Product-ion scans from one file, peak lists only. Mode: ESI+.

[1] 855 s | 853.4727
#mz	Height
853.474	999
853.465	692
466.204	83
783.394	80
647.145	69
851.306	64
851.467	61
683.364	27

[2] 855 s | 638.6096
#mz	Height
638.610	999
638.606	465
123.119	422
638.614	416
638.618	155

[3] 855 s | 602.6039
#mz	Height
602.597	999
602.601	581
270.319	307
602.605	287
600.582	276
109.090	251
201.244	210
602.609	179
461.218	172
293.301	158

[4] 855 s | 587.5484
#mz	Height
587.548	999
130.163	720
130.159	560
217.081	362
585.527	282
351.277	131

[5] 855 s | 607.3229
#mz	Height
607.323	999
485.402	70
309.286	65
521.156	64
441.356	58
605.444	29

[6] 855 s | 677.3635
#mz	Height
677.371	999
677.366	500
677.362	400
677.358	231
609.346	211
609.342	130
111.084	80
441.110	68
610.322	67
609.339	60

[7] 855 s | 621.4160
#mz	Height
621.420	999
619.448	289
619.436	221
619.421	104
619.295	93
217.126	89
135.083	85
603.416	83
554.320	82
486.183	56

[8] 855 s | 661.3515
#mz	Height
661.356	999
304.006	164
659.302	144
659.367	93

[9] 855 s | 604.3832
#mz	Height
177.129	999
604.391	889
263.165	820
163.078	674
263.170	596
121.068	471
207.103	408
475.234	379
604.379	372
531.296	306

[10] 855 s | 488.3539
#mz	Height
471.336	999
472.338	597
488.356	591
359.212	467
272.157	431
277.219	420
351.251	402
138.094	266
419.189	189
121.001	59

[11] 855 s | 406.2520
#mz	Height
406.255	999
406.252	329
406.249	320
196.105	151
390.261	95
119.085	89
119.087	88
196.119	83
177.073	77
195.104	75

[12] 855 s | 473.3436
#mz	Height
473.348	999
473.341	232
299.116	185
471.325	185
473.345	178
339.163	172

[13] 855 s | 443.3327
#mz	Height
443.334	999
443.337	931
443.330	467
375.083	350
394.245	307
121.068	296
359.221	253
143.013	221
427.310	193
299.170	182

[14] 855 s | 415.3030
#mz	Height
415.306	999
415.303	442
415.300	299
121.108	98
329.174	93
270.148	79
327.233	74
346.231	69
347.223	54
133.089	43

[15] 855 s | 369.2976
#mz	Height
369.300	999
369.297	593
369.294	153
308.305	123

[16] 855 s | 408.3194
#mz	Height
408.325	999
408.322	551
408.319	226
124.114	98
198.149	92
134.099	85
95.088	55
109.101	52
211.182	46
130.087	44

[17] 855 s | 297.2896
#mz	Height
297.290	999
186.224	823
99.118	548
111.118	529
254.287	353
254.289	248
157.995	176

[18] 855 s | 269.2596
#mz	Height
186.224	999
269.263	203
100.112	150
102.128	108
184.206	91
114.130	80
97.102	69
95.090	69
185.212	62
111.119	57

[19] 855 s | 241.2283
#mz	Height
241.232	999
241.227	865
199.227	641
114.131	589
198.224	500
198.222	492
198.227	485
198.220	373
225.210	306
241.229	201

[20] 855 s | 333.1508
#mz	Height
333.154	999
333.151	689
123.943	117
264.045	93
187.068	87
196.980	79
181.951	70
259.120	70
107.980	69
303.108	56

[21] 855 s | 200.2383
#mz	Height
200.241	999
200.238	764
116.146	105
116.144	62
117.151	6

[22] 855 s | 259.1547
#mz	Height
259.153	999
238.078	123
142.049	105
134.038	89

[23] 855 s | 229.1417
#mz	Height
229.144	999
229.142	406
229.140	134

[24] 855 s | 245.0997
#mz	Height
245.103	999
245.100	957
205.048	178
215.093	154
188.100	136
160.091	119
206.120	92
199.091	88

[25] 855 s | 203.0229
#mz	Height
190.006	999
98.061	894
181.012	263
180.012	175
192.006	150
191.011	131
103.957	120
161.998	118
162.002	118
193.002	101

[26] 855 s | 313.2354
#mz	Height
313.239	999
313.236	555
313.233	393
139.111	39
267.246	38

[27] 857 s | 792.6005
#mz	Height
130.161	999
130.163	467
130.159	185
131.163	49
128.146	47
128.144	38
792.608	38
792.599	36
792.604	35
129.103	33

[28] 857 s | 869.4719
#mz	Height
869.481	999
869.467	232
171.062	198

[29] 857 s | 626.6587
#mz	Height
626.663	999
296.334	82
297.342	81
580.003	69

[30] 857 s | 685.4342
#mz	Height
685.439	999
685.443	436
685.435	413
118.124	30
683.864	21
628.436	11

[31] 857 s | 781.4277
#mz	Height
781.436	999
781.427	791
781.423	517
781.432	369
781.419	332
133.089	202
184.110	179
156.076	161
105.069	154
713.443	148

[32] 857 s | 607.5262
#mz	Height
607.526	999
607.534	726
607.518	192
607.530	188
607.522	155
269.260	90

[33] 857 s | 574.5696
#mz	Height
574.570	999
574.566	545
574.578	224
572.557	181

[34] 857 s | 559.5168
#mz	Height
559.518	999
248.237	44

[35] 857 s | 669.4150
#mz	Height
669.419	999
669.423	609
669.415	421
101.061	368
669.411	210
101.058	182
141.053	119
165.090	106
173.118	101
251.883	99

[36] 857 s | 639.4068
#mz	Height
639.413	999
639.397	508
637.389	193
171.064	186

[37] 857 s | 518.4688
#mz	Height
518.469	999
518.472	441
518.476	258
211.185	172
518.465	125
211.182	41

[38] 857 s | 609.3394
#mz	Height
609.342	999
609.339	276
609.346	159
609.370	11

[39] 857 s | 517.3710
#mz	Height
517.372	999
476.375	99
383.185	92
359.206	85
382.186	83
147.088	81
449.299	73
439.343	72
415.245	68
413.142	66

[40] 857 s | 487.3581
#mz	Height
487.365	999
487.361	416
487.358	303
360.210	75
200.238	51
373.237	51
471.343	50
211.095	49
471.322	48
471.404	47

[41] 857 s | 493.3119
#mz	Height
493.317	999
493.310	498
493.313	486
142.062	112
140.082	105
98.037	90
110.884	35

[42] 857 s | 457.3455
#mz	Height
457.351	999
457.344	190
371.167	158

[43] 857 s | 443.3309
#mz	Height
443.337	999
443.334	406
299.165	200
399.243	178
133.087	125
315.180	125
399.253	108
315.172	91
228.239	89
118.075	86

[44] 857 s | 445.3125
#mz	Height
445.316	999
173.121	40
422.028	37
377.207	17
405.014	7

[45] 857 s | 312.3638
#mz	Height
312.364	999
312.367	483
312.370	448
312.361	279

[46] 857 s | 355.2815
#mz	Height
355.287	999
355.281	847
355.284	574
354.275	241
355.293	199
355.278	137
355.144	30

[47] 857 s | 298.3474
#mz	Height
298.351	999
298.345	126
186.224	73
268.263	36
102.128	30
258.942	26
241.232	24
187.949	16

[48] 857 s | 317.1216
#mz	Height
317.124	999
317.122	592
233.859	176
200.957	135
234.861	134
317.119	134
253.866	127
133.932	109
135.928	98
158.965	96

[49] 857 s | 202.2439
#mz	Height
202.245	999
117.147	788
116.144	648

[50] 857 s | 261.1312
#mz	Height
261.136	999
261.133	821
261.131	582
261.113	80
260.952	44
261.067	33

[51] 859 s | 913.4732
#mz	Height
913.471	999
148.984	326
712.097	252
895.459	124
216.925	54
911.471	49

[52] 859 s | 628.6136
#mz	Height
628.614	999
628.610	847
626.603	198
628.618	152

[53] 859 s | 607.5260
#mz	Height
607.534	999
607.530	935
607.526	293
270.322	78
305.902	56
296.256	54

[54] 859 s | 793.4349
#mz	Height
793.440	999
793.427	436
785.572	229
218.925	207
791.421	189

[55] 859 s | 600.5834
#mz	Height
600.582	999
199.173	721
600.589	518
270.317	389
227.206	222
600.578	194

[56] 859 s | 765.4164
#mz	Height
765.426	999
765.417	758
765.413	513
765.422	339
246.141	122
723.499	115
761.409	100
419.319	96
702.385	96
760.455	92

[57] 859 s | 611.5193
#mz	Height
611.525	999
611.521	600
611.517	168
609.483	165
609.545	153
117.057	145
608.414	145
213.199	137
609.432	132
564.471	125

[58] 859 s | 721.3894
#mz	Height
721.396	999
721.388	815
721.392	320
489.135	105
719.458	99
585.347	96
603.567	56
709.464	52

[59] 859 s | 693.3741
#mz	Height
693.381	999
693.377	531
693.364	203
693.372	184
127.037	146
693.368	138
95.047	123
199.095	111
139.920	84
611.345	77

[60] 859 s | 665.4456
#mz	Height
665.447	999
665.451	412
133.096	340
145.123	262
649.446	209
647.438	199
648.440	121
133.083	102
536.327	49

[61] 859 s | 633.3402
#mz	Height
633.342	999
633.346	961
633.334	408
633.338	322
111.043	176
98.036	124
140.082	119
127.037	93
343.224	93
571.140	83

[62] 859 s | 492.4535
#mz	Height
492.457	999
492.450	432
492.454	366
393.307	166
426.148	158
95.087	139
455.268	129
425.144	119
406.338	117
490.390	90

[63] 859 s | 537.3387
#mz	Height
537.341	999
537.337	716
537.345	387
174.068	108
535.335	104
214.121	101
134.088	85
127.078	74
401.169	73
157.084	53

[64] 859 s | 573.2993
#mz	Height
573.302	999
573.306	464
573.298	157
155.074	142
355.257	129
571.298	114
151.041	103
567.339	92
464.172	78
425.164	76

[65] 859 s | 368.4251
#mz	Height
368.429	999
368.423	481
197.198	56

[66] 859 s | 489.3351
#mz	Height
489.341	999
489.338	222
431.213	51
144.961	45
213.144	45
355.159	24
487.365	24
421.143	23
487.326	17
447.115	16

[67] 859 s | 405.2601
#mz	Height
405.265	999
405.262	892
184.039	53
142.945	50
263.165	50
337.239	21

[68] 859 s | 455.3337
#mz	Height
455.335	999
111.078	276
440.251	242
449.293	238
409.034	125

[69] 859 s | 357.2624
#mz	Height
357.268	999
100.118	97
273.151	63
311.114	23

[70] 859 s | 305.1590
#mz	Height
305.161	999
305.159	177
289.132	79
103.983	66
125.064	56
238.044	51
172.981	9

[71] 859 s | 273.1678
#mz	Height
273.169	999
273.166	279
273.190	46
273.192	44

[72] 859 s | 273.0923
#mz	Height
273.096	999
227.082	178
97.065	112

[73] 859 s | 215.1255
#mz	Height
215.125	999
215.130	865
215.128	501
215.142	142

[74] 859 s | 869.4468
#mz	Height
869.439	999
550.383	349
867.441	262
663.353	257
532.885	120
474.907	60

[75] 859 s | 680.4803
#mz	Height
663.463	999
664.461	639
607.370	335
111.119	304
665.471	294
613.406	279
608.391	218

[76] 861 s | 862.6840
#mz	Height
200.241	999
200.243	525
200.238	418
200.236	160
201.244	94
201.246	72
201.239	34
191.145	29
377.269	29
201.248	28

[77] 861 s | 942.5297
#mz	Height
942.537	999
941.518	354
941.533	315

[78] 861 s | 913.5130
#mz	Height
913.509	999
913.514	987
913.504	811
913.518	727
913.523	727
100.114	272
910.555	254
105.069	206
175.099	197
684.401	188

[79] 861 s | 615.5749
#mz	Height
615.584	999
95.085	61
200.238	56
599.556	52
559.526	46
270.322	41
293.301	35
130.159	22

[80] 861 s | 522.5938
#mz	Height
522.600	999

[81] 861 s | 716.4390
#mz	Height
716.443	999
716.435	961
105.072	864
105.070	594
714.406	539
133.089	400
133.091	388
106.075	384
134.093	375
713.452	367

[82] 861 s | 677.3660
#mz	Height
677.371	999
677.375	623
677.366	485
609.339	438
677.362	407
677.358	308
609.342	199
609.350	171
610.349	137
610.341	120

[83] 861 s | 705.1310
#mz	Height
705.131	999
705.135	656
705.140	477
705.123	171
705.127	158
441.057	130
189.934	99
703.194	84
591.031	81
635.260	78

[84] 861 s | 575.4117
#mz	Height
575.415	999
575.419	414
575.411	397
559.388	337
133.085	229
403.238	218
221.142	212
573.355	199
273.247	188
234.198	182

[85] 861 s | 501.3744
#mz	Height
501.376	999
367.195	261
102.130	240
415.287	166
443.310	149
499.400	68

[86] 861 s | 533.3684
#mz	Height
533.367	999
533.370	538
533.363	399
533.374	166
241.111	83
428.072	77
302.099	57
475.262	48
386.107	42
515.321	41

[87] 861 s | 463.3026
#mz	Height
463.304	999
463.308	719
463.298	629
463.301	282
141.051	253
155.069	210
408.325	210
147.082	184
400.172	69

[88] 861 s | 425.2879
#mz	Height
425.291	999
425.294	514
425.287	282
425.284	223
130.161	118
177.117	117
357.148	117
357.145	106
114.055	97
366.203	97

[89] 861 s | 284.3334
#mz	Height
284.334	999
284.331	345
284.337	243
284.302	24

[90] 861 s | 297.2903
#mz	Height
297.293	999
297.290	748
186.226	602
186.228	442
297.287	437
211.231	301
254.289	286
227.216	271
269.270	115

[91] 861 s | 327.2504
#mz	Height
327.253	999
327.250	199
135.056	109
165.167	98
131.031	79
116.110	69
267.210	63
310.006	10

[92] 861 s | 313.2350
#mz	Height
313.236	999
313.239	547
313.233	262
95.087	72

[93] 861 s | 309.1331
#mz	Height
309.133	999
309.135	621
105.072	76
228.105	72
181.082	70
242.000	53

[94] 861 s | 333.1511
#mz	Height
333.154	999
333.151	373
333.148	132
305.156	110
132.990	87
193.965	87
233.905	65
150.072	61
238.974	56
116.057	55

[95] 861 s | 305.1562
#mz	Height
305.159	999
305.156	338
305.153	129
170.967	74
126.977	69
260.123	66

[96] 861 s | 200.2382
#mz	Height
200.241	999
200.238	478
116.146	63
116.144	54

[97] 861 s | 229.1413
#mz	Height
229.142	999
229.140	175
229.113	77
229.111	67
229.173	33
228.877	11

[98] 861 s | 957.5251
#mz	Height
957.524	999
957.539	785
223.099	521
257.119	324
734.610	296
177.016	280
670.278	263
829.741	241
922.414	209
823.394	181

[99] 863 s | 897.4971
#mz	Height
897.493	999
897.503	845
897.498	645
897.489	543
897.508	266
893.488	241
794.616	195
147.082	192
892.548	179
739.479	164

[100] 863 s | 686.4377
#mz	Height
686.445	999
686.441	524
686.437	233
200.236	179
297.282	173
686.432	133
670.626	98
430.373	92
684.823	40
270.317	22

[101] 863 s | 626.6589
#mz	Height
626.663	999
626.667	793
626.659	471
626.655	406
626.651	183
136.116	89
296.337	62

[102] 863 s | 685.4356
#mz	Height
685.439	999
685.435	755
685.443	164
105.069	30

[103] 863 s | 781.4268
#mz	Height
781.432	999
781.427	599
781.419	367
781.436	363
781.423	334
112.049	163
455.282	155
714.478	148
111.043	116
142.062	114

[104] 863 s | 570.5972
#mz	Height
570.603	999
570.403	35
570.743	27

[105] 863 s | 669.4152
#mz	Height
669.423	999
669.419	968
101.061	590
101.063	332
669.415	273
669.411	188
173.121	175
101.057	137
102.065	109
579.474	105

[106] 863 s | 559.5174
#mz	Height
559.522	999
559.515	859
559.518	158
102.132	98
102.128	79

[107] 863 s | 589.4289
#mz	Height
589.430	999
165.092	267
587.460	182
589.426	155
545.345	140
587.341	115
256.165	88

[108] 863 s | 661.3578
#mz	Height
661.352	999
661.360	961
659.342	243
642.394	130
625.299	46

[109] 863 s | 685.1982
#mz	Height
685.208	999
429.083	481
429.093	356
429.096	334
149.046	309
281.055	261
625.204	253
207.037	246
599.065	231
243.944	224

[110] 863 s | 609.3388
#mz	Height
609.342	999
609.339	213
609.374	19
609.311	9

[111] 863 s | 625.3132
#mz	Height
625.314	999
625.318	830
625.310	331
270.959	48
557.252	14
395.146	13

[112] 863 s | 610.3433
#mz	Height
610.341	999
165.094	920
608.333	657
121.068	644
595.338	644
105.074	631
355.073	131

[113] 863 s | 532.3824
#mz	Height
532.389	999
515.354	378
403.235	323
133.089	296
516.366	278
221.144	182
209.118	169
499.337	151
427.320	149
135.082	145

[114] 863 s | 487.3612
#mz	Height
487.361	999
487.368	453
487.358	245
487.365	212
487.354	201
98.986	99
249.187	87
471.339	83
173.121	82
200.247	76

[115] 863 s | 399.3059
#mz	Height
399.310	999
399.303	142
271.149	91
271.156	86
285.182	58
358.215	58

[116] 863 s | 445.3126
#mz	Height
445.316	999
409.092	50

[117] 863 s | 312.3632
#mz	Height
312.367	999
312.364	663
312.361	451
113.132	41

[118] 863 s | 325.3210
#mz	Height
325.321	999
325.324	733
101.071	532

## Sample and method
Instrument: timsTOF fleX
Method: timsTOF fleX
Run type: blank
Study: TIMSCONVERT Raw Data LC-TIMS-MS/MS MALDI-TIMS-qTOF-DD MAALDI-TIMS-qTOF-IMS
